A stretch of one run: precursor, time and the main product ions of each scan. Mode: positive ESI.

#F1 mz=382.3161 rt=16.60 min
103.0396 (100), 175.0482 (56), 296.1603 (2), 303.3131 (2), 322.1385 (2), 324.0310 (3), 327.1769 (4), 337.2941 (25), 346.3146 (5), 347.3545 (3), 351.3600 (2), 364.2787 (21), 365.3300 (15), 366.3640 (2)

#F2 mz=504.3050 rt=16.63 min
363.2956 (100), 431.2237 (1), 459.3408 (1), 486.3437 (10), 487.3185 (12)

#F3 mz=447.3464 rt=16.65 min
85.1062 (17), 141.0713 (63), 148.9587 (4), 289.0602 (100), 289.7053 (5), 307.2131 (32), 353.2399 (13), 384.2862 (5), 391.1930 (19), 402.3044 (11), 411.2706 (5), 429.3317 (18), 430.5006 (13), 431.1349 (67)

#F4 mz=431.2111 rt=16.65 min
95.0256 (4), 98.9842 (37), 161.0725 (4), 208.9527 (12), 210.9498 (6), 225.0436 (16), 225.0672 (6), 281.1306 (1), 311.2948 (2), 320.9180 (2), 337.1930 (2), 343.0154 (2), 361.0260 (4), 431.2106 (100)

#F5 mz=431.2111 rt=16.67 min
209.0374 (11), 210.9423 (7), 225.0225 (45), 237.0730 (9), 311.2818 (9), 318.8916 (49), 319.8783 (7), 320.9154 (100), 337.2154 (8), 343.0513 (23), 368.1942 (7), 375.2790 (16), 386.1231 (11), 413.4062 (15)

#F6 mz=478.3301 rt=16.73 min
162.9988 (1), 337.3031 (23), 342.3787 (3), 419.3038 (100), 420.2831 (3), 433.2973 (3), 460.3123 (59), 461.2348 (3)

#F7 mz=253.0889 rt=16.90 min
109.1213 (8), 137.1484 (6), 165.1355 (7), 168.8940 (7), 175.0731 (5), 177.1614 (6), 193.1226 (11), 195.1635 (31), 197.0638 (13), 207.2081 (22), 210.2032 (9), 211.0392 (55), 217.2275 (18), 235.1791 (100)

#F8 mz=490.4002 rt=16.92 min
155.0493 (8), 172.1000 (6), 344.2551 (8), 358.3654 (18), 409.3054 (6), 427.2219 (13), 430.3495 (6), 431.4073 (4), 445.2043 (100), 446.2682 (5), 458.3569 (89), 459.3759 (32), 472.5079 (12), 473.3538 (20)

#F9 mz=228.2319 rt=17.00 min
88.0830 (12), 116.1233 (10), 128.1172 (8), 158.1417 (9), 170.9188 (9), 183.0676 (12), 184.0786 (12), 186.1337 (11), 192.2037 (10), 193.1710 (15), 196.1518 (6), 200.2157 (14), 210.1322 (100), 211.1415 (46)

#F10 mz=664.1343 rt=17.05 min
184.0640 (28), 479.3924 (46), 518.4492 (45), 549.6065 (27), 552.1624 (24), 566.5278 (29), 603.3972 (18), 604.5314 (34), 607.4474 (76), 608.5087 (100), 619.4918 (32), 645.7681 (58), 646.5405 (71), 647.5162 (77)

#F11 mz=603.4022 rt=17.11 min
262.1401 (3), 483.4070 (2), 505.4367 (2), 518.3451 (76), 519.4305 (3), 540.0655 (2), 543.3995 (3), 544.7309 (5), 545.4005 (100), 546.4565 (2), 558.4608 (2), 573.6621 (2), 585.5043 (11), 586.4037 (4)

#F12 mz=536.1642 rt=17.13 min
147.0654 (5), 149.0446 (59), 167.0551 (11), 221.0838 (12), 223.0632 (11), 225.0426 (4), 239.0938 (6), 281.0508 (83), 299.0614 (100), 326.9654 (8), 341.0174 (11), 344.9757 (23), 359.0280 (15), 415.0361 (46)

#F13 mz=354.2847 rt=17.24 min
103.0622 (100), 163.0628 (1), 175.0205 (70), 192.1009 (1), 267.0305 (3), 294.1714 (2), 309.2172 (7), 318.2805 (1), 319.2173 (3), 336.3150 (13), 337.2216 (38)

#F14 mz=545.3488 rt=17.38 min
104.1070 (41), 105.1101 (5), 105.9863 (2), 146.9816 (33), 184.0730 (100), 185.0767 (16), 187.0615 (2), 225.2014 (2), 339.2893 (4), 340.2931 (17), 485.2633 (3), 486.2654 (18), 518.3184 (2), 527.3315 (4)

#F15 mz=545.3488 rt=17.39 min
184.0082 (40), 185.1368 (6), 359.3326 (3), 374.2063 (3), 399.2310 (3), 464.4724 (6), 481.4333 (5), 482.5502 (6), 485.3783 (22), 486.3198 (91), 487.4217 (8), 500.3910 (20), 527.3597 (100), 528.3931 (60)

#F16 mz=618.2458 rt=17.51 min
226.0516 (76), 288.9811 (8), 305.9735 (33), 346.0734 (10), 412.2266 (9), 478.4066 (88), 516.4131 (9), 530.3271 (15), 549.3387 (100), 559.3660 (12), 573.5271 (13), 574.4255 (17), 600.2585 (73), 601.3880 (34)

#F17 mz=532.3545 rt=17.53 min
391.3055 (15), 431.2466 (23), 469.3341 (2), 473.3130 (2), 487.3160 (100), 487.9816 (6), 489.2900 (1), 502.8492 (1), 514.4151 (5), 515.4330 (4), 523.1385 (1)

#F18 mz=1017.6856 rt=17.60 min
104.1070 (18), 124.9998 (2), 184.0731 (100), 478.3285 (5), 496.3390 (23), 504.3441 (1), 522.3547 (5)

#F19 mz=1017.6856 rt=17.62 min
478.3319 (16), 496.3774 (86), 497.3615 (2), 504.3528 (11), 510.4334 (7), 522.3724 (100), 523.3656 (2), 536.3718 (8), 599.4086 (1), 625.4917 (41), 679.4352 (7), 958.7266 (2), 999.6417 (1)

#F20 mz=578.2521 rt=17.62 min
102.0916 (5), 104.1070 (100), 184.0730 (4), 221.0056 (8), 239.0163 (4), 262.9405 (19), 266.0636 (10), 268.0035 (41), 283.9983 (9), 322.0143 (12), 459.2426 (5), 462.2825 (12), 478.3284 (8), 480.2932 (7)

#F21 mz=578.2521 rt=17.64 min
249.9828 (3), 268.0359 (3), 294.0296 (3), 321.9547 (57), 324.0681 (3), 488.2495 (12), 501.1678 (3), 505.2218 (2), 518.4545 (13), 519.2383 (4), 520.3445 (4), 560.2772 (100), 561.4149 (5), 570.0397 (3)

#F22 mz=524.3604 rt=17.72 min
184.0266 (100), 185.0272 (31), 186.0025 (19), 339.3571 (4), 461.3018 (2), 478.3788 (11), 479.3904 (7), 496.3945 (11), 497.3609 (2), 504.3502 (3), 505.3810 (33), 506.3957 (84), 507.2886 (4), 515.2872 (2)

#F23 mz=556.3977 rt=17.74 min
285.9731 (5), 324.2975 (3), 413.3369 (4), 415.2780 (54), 475.3590 (6), 493.3987 (12), 496.2692 (7), 497.3993 (20), 498.3851 (100), 499.0816 (6), 511.2924 (12), 512.3997 (5), 538.4809 (14), 539.6027 (41)

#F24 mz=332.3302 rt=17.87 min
119.1046 (11), 169.0847 (9), 251.3053 (8), 254.0682 (8), 255.1263 (8), 256.1227 (8), 269.2281 (35), 272.2178 (13), 287.0675 (100), 288.1663 (6), 290.2433 (59), 312.9824 (9), 314.2629 (37), 315.1703 (78)

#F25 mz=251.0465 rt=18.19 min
117.0951 (15), 121.1015 (4), 123.0686 (15), 135.0520 (6), 157.0284 (5), 165.0724 (4), 175.0335 (27), 193.1046 (10), 194.9613 (6), 206.9779 (4), 209.0885 (9), 215.1467 (22), 223.1577 (11), 233.0971 (100)

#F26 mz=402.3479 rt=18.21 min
85.0273 (10), 86.0902 (4), 239.2148 (6), 240.1602 (12), 241.2090 (6), 283.3221 (24), 321.2180 (5), 339.1709 (9), 341.2755 (15), 342.2696 (93), 343.2546 (100), 357.1945 (18), 384.3799 (11), 385.2829 (4)

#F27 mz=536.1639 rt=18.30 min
147.0655 (5), 149.0447 (59), 167.0552 (10), 221.0840 (12), 223.0632 (11), 225.0426 (4), 239.0943 (6), 281.0509 (81), 299.0615 (100), 326.9649 (6), 341.0178 (12), 344.9759 (24), 359.0278 (15), 415.0364 (47)

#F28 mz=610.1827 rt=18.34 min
149.0447 (16), 167.0556 (3), 184.0731 (15), 221.0839 (29), 239.0947 (13), 266.9983 (4), 281.0510 (13), 285.0094 (30), 299.0616 (17), 344.9765 (5), 355.0695 (100), 400.9846 (11), 415.0363 (10), 418.9951 (6)

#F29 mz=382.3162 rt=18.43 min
103.0330 (100), 131.1319 (3), 175.1104 (49), 284.2291 (2), 319.2231 (4), 321.9545 (8), 322.9581 (3), 324.3487 (2), 334.3365 (3), 337.2776 (31), 341.0082 (2), 346.3718 (4), 364.3289 (35), 365.2496 (11)

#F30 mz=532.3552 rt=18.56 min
93.0699 (3), 95.0854 (3), 100.1123 (2), 107.0854 (2), 109.1012 (3), 121.1012 (2), 146.9816 (2), 319.1091 (16), 375.1717 (100), 389.3043 (2), 390.3064 (2), 391.3109 (16), 431.2342 (23), 487.2970 (3)

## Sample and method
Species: Mus musculus
Acquired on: LTQ Orbitrap Velos Pro
Material: lung
Method: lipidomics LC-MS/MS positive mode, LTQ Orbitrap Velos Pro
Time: 7 days
Title: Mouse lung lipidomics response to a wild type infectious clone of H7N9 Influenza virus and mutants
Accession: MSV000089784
